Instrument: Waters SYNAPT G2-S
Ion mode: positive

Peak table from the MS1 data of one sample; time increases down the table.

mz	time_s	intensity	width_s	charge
237.909	300	8.9e1	21	-
172.977	302	2.1e2	21	-
313.904	302	1.7e2	42	-
247.943	302	1.6e2	30	-
168.956	302	1.4e2	22	-
174.900	302	1.2e2	34	-
296.907	302	1.0e2	8	-
171.099	303	1.0e3	32	-
129.951	303	1.4e2	29	-
185.115	303	1.2e2	33	-
183.035	303	1.0e2	6	-
327.073	304	1.2e3	4	-
329.071	304	5.9e2	5	-
213.109	304	3.0e2	21	-
206.928	304	1.2e2	11	-
237.938	304	1.2e2	15	-
236.027	305	4.2e2	5	-
233.070	305	2.7e2	20	-
289.126	305	2.3e2	14	-
259.115	305	2.3e2	6	-
381.120	305	2.2e2	6	-
197.987	305	1.9e2	8	-
369.083	305	1.9e2	5	-
126.969	305	1.8e2	44	-
170.988	305	1.6e2	16	-
250.178	305	1.5e2	6	-
155.125	305	1.4e2	25	-
156.076	305	1.1e2	10	-
344.228	306	4.0e2	5	-
275.146	306	1.8e2	14	-
245.134	306	1.6e2	18	-
133.085	306	1.5e2	11	-
162.937	306	1.4e2	27	-
127.980	306	1.3e2	6	-
287.889	306	1.2e2	28	-
239.148	306	8.6e1	14	-
327.201	307	1.4e3	7	1
365.157	307	1.2e3	7	1
372.258	307	1.0e3	7	1
259.965	307	2.8e2	8	-
